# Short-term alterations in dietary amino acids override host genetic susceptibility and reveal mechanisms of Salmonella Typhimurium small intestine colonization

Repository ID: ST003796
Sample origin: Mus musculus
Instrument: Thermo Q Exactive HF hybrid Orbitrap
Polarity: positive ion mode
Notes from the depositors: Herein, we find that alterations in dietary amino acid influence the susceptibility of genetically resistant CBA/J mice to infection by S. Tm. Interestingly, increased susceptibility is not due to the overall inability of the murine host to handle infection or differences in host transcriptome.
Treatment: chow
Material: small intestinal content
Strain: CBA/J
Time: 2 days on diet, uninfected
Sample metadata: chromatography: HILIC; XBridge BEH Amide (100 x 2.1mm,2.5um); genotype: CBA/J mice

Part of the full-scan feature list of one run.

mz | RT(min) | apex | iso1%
114.066 | 3.92 | 1.2e6 | 7
231.170 | 3.93 | 1.3e6 | -
336.137 | 3.93 | 1.5e6 | -
573.324 | 3.93 | 4.4e5 | -
261.090 | 3.94 | 3.9e5 | -
74.096 | 3.95 | 2.3e6 | -
561.357 | 3.96 | 1.2e6 | -
601.355 | 3.96 | 5.7e5 | 35
562.360 | 3.97 | 3.9e5 | -
76.076 | 3.97 | 8.2e5 | -
92.037 | 3.98 | 8.9e5 | -
619.410 | 3.98 | 4.3e5 | 36
634.413 | 3.98 | 3.8e5 | -
633.408 | 4.00 | 2.0e6 | -
160.133 | 4.01 | 3.7e5 | -
76.076 | 4.02 | 3.4e6 | -
131.118 | 4.02 | 4.3e5 | -
546.309 | 4.02 | 4.1e5 | 27
74.096 | 4.03 | 1.8e6 | -
615.354 | 4.03 | 1.6e6 | -
544.294 | 4.03 | 5.0e5 | -
213.102 | 4.04 | 6.4e5 | 6
289.223 | 4.04 | 3.7e5 | -
196.097 | 4.07 | 6.2e5 | -
450.139 | 4.07 | 1.0e6 | 21
293.113 | 4.07 | 6.9e5 | 17
74.096 | 4.08 | 2.0e6 | -
92.037 | 4.08 | 8.5e5 | -
799.474 | 4.08 | 4.7e5 | -
196.097 | 4.08 | 6.9e5 | 11
721.506 | 4.08 | 4.5e5 | 48
519.310 | 4.09 | 3.2e6 | 27
513.299 | 4.09 | 6.8e5 | 28
502.283 | 4.12 | 5.9e5 | -
496.273 | 4.12 | 9.6e5 | -
231.170 | 4.14 | 3.6e6 | -
478.262 | 4.14 | 6.0e5 | -
565.155 | 4.15 | 2.2e6 | 31
286.140 | 4.15 | 1.5e6 | -
160.108 | 4.15 | 4.9e5 | -
372.177 | 4.17 | 7.7e5 | 18
362.192 | 4.18 | 9.2e5 | 17
260.092 | 4.19 | 5.1e5 | -
601.355 | 4.19 | 5.0e5 | 29
453.234 | 4.19 | 4.7e5 | -
428.218 | 4.19 | 4.0e5 | 27
509.289 | 4.19 | 3.8e5 | -
507.114 | 4.19 | 3.8e5 | -
304.176 | 4.20 | 2.7e6 | 15
434.327 | 4.20 | 2.4e6 | 28
383.192 | 4.20 | 7.7e5 | 19
130.098 | 4.21 | 4.5e5 | -
84.081 | 4.21 | 1.1e6 | -
141.074 | 4.21 | 7.2e5 | 8
241.155 | 4.21 | 5.3e5 | 13
112.050 | 4.22 | 1.4e6 | -
213.123 | 4.22 | 5.6e5 | -
514.284 | 4.22 | 9.2e5 | -
270.192 | 4.24 | 2.6e6 | -
114.066 | 4.24 | 1.4e6 | -
74.096 | 4.24 | 3.3e6 | -
549.321 | 4.24 | 2.2e6 | 31
578.280 | 4.24 | 9.8e5 | -
416.316 | 4.24 | 4.1e5 | 34
467.250 | 4.24 | 2.7e6 | 22
102.128 | 4.24 | 5.1e5 | -
596.161 | 4.24 | 4.1e5 | 29
263.142 | 4.25 | 4.2e5 | 15
154.072 | 4.26 | 7.5e5 | 6
230.102 | 4.27 | 1.6e6 | -
194.081 | 4.27 | 4.3e5 | -
359.135 | 4.27 | 1.1e6 | -
656.182 | 4.28 | 7.0e5 | -
366.181 | 4.28 | 4.7e5 | 27
228.098 | 4.28 | 4.1e5 | -
132.113 | 4.28 | 4.1e5 | -
668.400 | 4.29 | 4.1e5 | -
265.155 | 4.30 | 3.5e6 | 16
295.165 | 4.30 | 1.3e6 | 15
90.092 | 4.30 | 4.9e5 | -
533.272 | 4.31 | 8.8e5 | 28
328.223 | 4.31 | 8.5e5 | -
626.172 | 4.31 | 5.3e5 | 30
254.139 | 4.32 | 8.5e5 | 15
207.065 | 4.32 | 3.8e5 | -
475.087 | 4.32 | 8.0e5 | 26
511.292 | 4.32 | 7.7e5 | 31
271.060 | 4.34 | 6.2e5 | 19
183.113 | 4.35 | 4.2e5 | 13
210.113 | 4.35 | 4.1e5 | -
273.076 | 4.35 | 2.6e6 | -
447.092 | 4.35 | 1.9e6 | 24
450.197 | 4.35 | 3.8e5 | -
137.046 | 4.36 | 7.7e5 | -
208.064 | 4.36 | 5.6e5 | 9
547.304 | 4.36 | 3.8e5 | -
431.286 | 4.37 | 4.7e5 | 25
319.176 | 4.38 | 6.1e5 | -
295.058 | 4.38 | 8.1e5 | 10
127.123 | 4.39 | 1.1e6 | 7
211.069 | 4.40 | 4.1e5 | -
144.077 | 4.41 | 4.0e5 | -
132.102 | 4.42 | 9.1e5 | 8
378.133 | 4.43 | 4.2e5 | 17
529.320 | 4.44 | 1.5e6 | 16
336.192 | 4.44 | 4.6e5 | -
229.155 | 4.44 | 3.0e6 | -
152.057 | 4.44 | 2.6e6 | -
332.181 | 4.45 | 1.5e6 | 15
516.117 | 4.45 | 5.0e5 | -
302.207 | 4.48 | 8.2e5 | 16
173.140 | 4.48 | 1.4e6 | -
256.064 | 4.48 | 1.1e6 | 12
397.208 | 4.48 | 4.4e5 | -
360.192 | 4.49 | 5.6e5 | 24
360.201 | 4.50 | 4.7e5 | -
399.260 | 4.50 | 3.8e5 | -
192.088 | 4.50 | 2.2e6 | -
314.092 | 4.50 | 2.1e6 | -
150.078 | 4.50 | 8.1e5 | 7
404.149 | 4.50 | 7.0e5 | 17
234.087 | 4.50 | 4.8e5 | 9
271.129 | 4.52 | 7.6e5 | 14
116.082 | 4.52 | 1.5e6 | -
230.158 | 4.52 | 6.8e5 | -
529.303 | 4.52 | 5.6e5 | -
420.223 | 4.52 | 6.2e5 | 31
285.075 | 4.53 | 1.8e6 | 18
302.150 | 4.53 | 8.2e5 | -
510.288 | 4.53 | 6.8e5 | -
492.278 | 4.53 | 5.2e5 | -
528.299 | 4.53 | 1.8e6 | -
242.113 | 4.53 | 7.6e5 | 13
385.160 | 4.54 | 2.0e6 | -
116.082 | 4.54 | 1.7e6 | -
463.113 | 4.54 | 1.0e6 | 15
568.291 | 4.54 | 9.6e5 | 27
139.058 | 4.54 | 5.7e5 | -
170.081 | 4.54 | 4.6e5 | -
465.234 | 4.55 | 7.2e5 | -
319.201 | 4.55 | 5.2e5 | -
207.102 | 4.55 | 4.1e5 | -
256.068 | 4.55 | 8.4e5 | -
386.164 | 4.55 | 3.9e5 | -
188.092 | 4.55 | 1.0e6 | 10
400.181 | 4.55 | 5.6e5 | 14
74.096 | 4.56 | 3.5e6 | -
120.102 | 4.56 | 6.3e5 | -
183.069 | 4.56 | 5.1e5 | -
362.217 | 4.57 | 1.7e6 | -
180.066 | 4.57 | 1.0e6 | 11
475.135 | 4.57 | 8.2e5 | -
182.081 | 4.57 | 3.3e6 | -
700.386 | 4.57 | 9.9e5 | 35
227.139 | 4.57 | 5.2e5 | -
107.772 | 4.57 | 5.1e5 | -
713.066 | 4.58 | 8.3e5 | 14
711.069 | 4.58 | 7.2e5 | -
533.297 | 4.58 | 5.0e5 | -
327.170 | 4.58 | 4.7e5 | -
700.887 | 4.59 | 7.1e5 | 21
532.294 | 4.60 | 1.7e6 | -
172.097 | 4.60 | 5.7e5 | -
346.161 | 4.60 | 4.8e5 | -
217.097 | 4.60 | 4.4e5 | -
74.096 | 4.61 | 3.4e6 | -
549.320 | 4.62 | 2.6e6 | 29
597.287 | 4.62 | 1.1e6 | -
217.082 | 4.62 | 5.0e5 | -
478.266 | 4.62 | 4.0e5 | -
177.055 | 4.63 | 5.5e5 | -
348.176 | 4.63 | 5.1e5 | -
514.283 | 4.63 | 4.7e5 | 30
349.151 | 4.63 | 1.3e6 | -
476.155 | 4.63 | 7.8e5 | 25
242.186 | 4.63 | 6.0e5 | 17
485.119 | 4.63 | 5.9e5 | 25
448.124 | 4.64 | 6.4e5 | -
230.114 | 4.64 | 6.0e5 | -
303.064 | 4.65 | 7.9e5 | 13
206.093 | 4.65 | 4.1e5 | 12
96.045 | 4.65 | 4.4e5 | -
154.098 | 4.67 | 5.0e5 | -
670.379 | 4.67 | 2.4e6 | 36
212.103 | 4.67 | 1.2e6 | -
315.166 | 4.67 | 4.0e5 | -
467.250 | 4.68 | 6.6e5 | -
202.107 | 4.69 | 1.4e6 | -
193.109 | 4.70 | 6.6e5 | 12
160.097 | 4.70 | 5.7e5 | -
263.139 | 4.71 | 1.3e6 | -
146.092 | 4.71 | 2.0e6 | -
207.065 | 4.71 | 4.4e5 | -
304.177 | 4.72 | 6.9e5 | 18
204.123 | 4.73 | 1.9e6 | -
664.400 | 4.73 | 5.9e5 | 35
576.331 | 4.74 | 5.2e5 | 32
278.171 | 4.75 | 7.5e5 | 14
225.123 | 4.75 | 5.1e5 | -
205.097 | 4.76 | 3.5e6 | -
347.091 | 4.76 | 3.8e5 | 17
233.113 | 4.77 | 3.3e6 | 10
255.095 | 4.77 | 2.3e6 | 10
120.066 | 4.77 | 1.6e6 | 6
332.218 | 4.77 | 1.4e6 | 17
487.201 | 4.77 | 9.8e5 | 21
423.362 | 4.77 | 9.6e5 | -
930.542 | 4.77 | 7.3e5 | 55
935.497 | 4.77 | 6.1e5 | 52
442.376 | 4.77 | 5.0e5 | -
635.415 | 4.77 | 5.2e5 | 40
605.441 | 4.77 | 4.2e5 | -
359.229 | 4.77 | 4.1e5 | 20
383.192 | 4.77 | 3.9e5 | -
617.405 | 4.77 | 5.1e5 | 43
781.473 | 4.77 | 4.2e5 | -
166.086 | 4.78 | 2.5e6 | -
277.151 | 4.78 | 6.4e5 | 12
330.166 | 4.78 | 7.8e5 | -
208.116 | 4.79 | 2.8e6 | -
441.373 | 4.79 | 1.6e6 | -
237.135 | 4.79 | 6.3e5 | -
440.222 | 4.79 | 5.7e5 | 20
767.457 | 4.79 | 5.4e5 | 47
599.394 | 4.79 | 5.4e5 | -
463.258 | 4.79 | 4.7e5 | 23
437.203 | 4.80 | 1.9e6 | 21
479.250 | 4.80 | 3.9e5 | 22
154.061 | 4.80 | 7.9e5 | -
452.155 | 4.80 | 4.1e5 | 23
184.072 | 4.81 | 8.8e5 | -
174.137 | 4.81 | 3.0e6 | -
295.165 | 4.82 | 2.8e6 | 18
398.192 | 4.82 | 9.7e5 | 22
791.424 | 4.82 | 6.5e5 | 94
550.324 | 4.82 | 5.9e5 | -
212.092 | 4.82 | 4.8e5 | 12
302.207 | 4.83 | 8.2e5 | 17
128.131 | 4.83 | 2.1e6 | -
495.281 | 4.83 | 1.2e6 | 28
159.092 | 4.84 | 9.9e5 | -
527.049 | 4.84 | 8.3e5 | 30
782.911 | 4.84 | 8.0e5 | 82
157.076 | 4.84 | 6.4e5 | 11
103.054 | 4.84 | 1.7e6 | -
288.192 | 4.84 | 8.0e5 | -
192.093 | 4.84 | 5.4e5 | -
189.069 | 4.84 | 5.6e5 | -
242.186 | 4.85 | 1.1e6 | 15
378.166 | 4.85 | 3.9e5 | -
409.187 | 4.85 | 4.8e5 | -
358.161 | 4.86 | 4.3e5 | 23
118.065 | 4.86 | 8.1e5 | -
146.060 | 4.86 | 7.0e5 | -
348.155 | 4.86 | 6.9e5 | 21
484.313 | 4.86 | 4.2e5 | 25
405.177 | 4.86 | 3.8e5 | -
103.054 | 4.87 | 2.5e6 | -
209.119 | 4.87 | 8.1e5 | -
431.192 | 4.87 | 7.6e5 | -
245.161 | 4.87 | 7.0e5 | -
184.108 | 4.87 | 4.1e5 | -
145.134 | 4.87 | 1.6e6 | -
127.125 | 4.87 | 1.1e6 | 15
530.297 | 4.87 | 4.8e5 | 32
587.158 | 4.87 | 4.6e5 | -
121.084 | 4.88 | 2.5e6 | 3
565.155 | 4.88 | 2.3e6 | 33
392.181 | 4.88 | 1.4e6 | 20
617.272 | 4.88 | 6.6e5 | 34
337.139 | 4.88 | 6.3e5 | -
433.134 | 4.88 | 6.2e5 | 23
526.287 | 4.88 | 6.2e5 | -
201.087 | 4.88 | 5.8e5 | -
149.060 | 4.88 | 4.3e5 | -
477.271 | 4.88 | 4.0e5 | -
219.088 | 4.88 | 7.1e5 | 12
129.134 | 4.89 | 6.0e5 | -
230.114 | 4.89 | 4.8e5 | -
186.087 | 4.89 | 1.2e6 | 8
273.144 | 4.89 | 9.6e5 | -
366.166 | 4.89 | 7.9e5 | -
145.134 | 4.90 | 1.8e6 | 8
127.125 | 4.90 | 1.2e6 | -
131.049 | 4.90 | 5.6e5 | -
173.130 | 4.91 | 1.4e6 | 11
399.260 | 4.91 | 6.6e5 | -
400.232 | 4.91 | 4.5e5 | 22
416.214 | 4.91 | 3.9e5 | 24
301.151 | 4.91 | 3.8e5 | 13
524.254 | 4.91 | 1.3e6 | 28
514.324 | 4.91 | 9.5e5 | 28
132.102 | 4.91 | 9.4e5 | -
587.137 | 4.91 | 6.4e5 | 32
428.204 | 4.92 | 8.2e5 | 18
546.236 | 4.92 | 4.0e5 | 39
201.098 | 4.92 | 5.3e5 | -
474.292 | 4.93 | 3.8e5 | 23
146.118 | 4.94 | 3.5e6 | -
373.244 | 4.94 | 8.3e5 | 21
162.076 | 4.95 | 7.2e5 | -
256.177 | 4.97 | 3.0e6 | 11
175.144 | 4.98 | 4.3e5 | -
131.118 | 4.98 | 7.2e5 | -
308.197 | 5.00 | 1.4e6 | 18
385.244 | 5.00 | 4.3e5 | -
369.177 | 5.00 | 1.3e6 | 17
391.159 | 5.00 | 6.7e5 | 19
164.128 | 5.01 | 1.4e6 | 7
500.271 | 5.01 | 1.2e6 | -
543.218 | 5.01 | 6.3e5 | 26
198.076 | 5.01 | 4.2e5 | -
263.139 | 5.02 | 3.0e6 | 15
358.197 | 5.02 | 1.3e6 | -
141.066 | 5.02 | 8.5e5 | 7
532.294 | 5.02 | 7.9e5 | 29
294.106 | 5.02 | 4.8e5 | -
435.296 | 5.02 | 4.5e5 | -
358.161 | 5.02 | 4.4e5 | -
403.219 | 5.03 | 1.6e6 | -
302.150 | 5.03 | 1.0e6 | 21
489.255 | 5.03 | 4.0e5 | -
370.113 | 5.04 | 8.2e5 | 17
272.124 | 5.04 | 1.5e6 | -
281.149 | 5.05 | 9.5e5 | 13
663.388 | 5.05 | 7.8e5 | 39
249.127 | 5.05 | 8.6e5 | 12
549.320 | 5.06 | 3.1e6 | 30
174.113 | 5.06 | 6.0e5 | 9
642.348 | 5.06 | 1.4e6 | 34
421.134 | 5.06 | 1.3e6 | 22
443.116 | 5.06 | 9.1e5 | 20
305.145 | 5.06 | 8.4e5 | 14
498.291 | 5.06 | 4.9e5 | 24
391.218 | 5.06 | 4.7e5 | -
377.175 | 5.06 | 3.8e5 | -
283.090 | 5.07 | 3.3e6 | -
392.202 | 5.07 | 2.9e6 | 17
148.060 | 5.07 | 1.6e6 | -
650.384 | 5.07 | 1.2e6 | 35
276.171 | 5.07 | 4.0e5 | 21
543.191 | 5.08 | 2.6e6 | 23
130.050 | 5.08 | 3.8e5 | -
118.086 | 5.08 | 2.7e6 | -
359.229 | 5.08 | 1.1e6 | -
284.093 | 5.08 | 3.9e5 | -
289.092 | 5.08 | 6.6e5 | -
279.145 | 5.08 | 3.7e5 | -
127.039 | 5.09 | 8.2e5 | -
390.139 | 5.09 | 4.6e5 | 23
378.187 | 5.10 | 1.2e6 | 21
101.060 | 5.10 | 5.0e5 | -
118.086 | 5.11 | 3.1e6 | -
447.092 | 5.11 | 1.6e6 | 26
713.455 | 5.11 | 9.0e5 | -
587.158 | 5.11 | 2.8e6 | 24
127.039 | 5.11 | 9.6e5 | 8
433.134 | 5.12 | 2.3e6 | 21
271.060 | 5.12 | 5.0e5 | 20
549.303 | 5.13 | 4.5e5 | 29
255.159 | 5.14 | 6.0e5 | 12
346.176 | 5.14 | 4.0e5 | 25
74.096 | 5.14 | 3.4e6 | -
617.234 | 5.14 | 4.0e5 | 32
229.155 | 5.15 | 3.1e6 | -
145.108 | 5.15 | 1.6e6 | -
587.138 | 5.15 | 6.0e5 | 28
344.145 | 5.16 | 8.4e5 | -
412.165 | 5.17 | 8.0e5 | -
266.096 | 5.17 | 4.9e5 | 14
145.108 | 5.18 | 2.8e6 | 6
566.159 | 5.18 | 2.4e6 | -
273.144 | 5.18 | 6.8e5 | -
531.310 | 5.18 | 6.1e5 | 28
727.843 | 5.18 | 5.7e5 | 65
259.129 | 5.18 | 1.9e6 | 12
544.311 | 5.18 | 5.2e5 | -
384.176 | 5.19 | 1.2e6 | -
513.299 | 5.19 | 3.8e5 | -
201.098 | 5.20 | 7.8e5 | -
567.161 | 5.20 | 5.6e5 | 17
318.166 | 5.20 | 4.6e5 | -
581.275 | 5.20 | 1.1e6 | 31
639.323 | 5.20 | 6.4e5 | -
305.077 | 5.21 | 3.2e6 | 17
104.834 | 5.21 | 7.3e5 | -
313.121 | 5.21 | 6.0e5 | -
362.192 | 5.21 | 4.7e5 | 21
104.946 | 5.21 | 3.9e5 | -
204.033 | 5.21 | 2.3e6 | 9
965.508 | 5.21 | 9.6e5 | -
227.103 | 5.22 | 1.9e6 | -
100.076 | 5.22 | 1.0e6 | -
464.250 | 5.22 | 7.1e5 | 25
760.424 | 5.22 | 4.2e5 | -
389.203 | 5.22 | 3.9e5 | 18
635.382 | 5.22 | 1.9e6 | 73
966.511 | 5.22 | 5.1e5 | 33
584.255 | 5.23 | 1.1e6 | 28
643.895 | 5.23 | 4.5e5 | 71
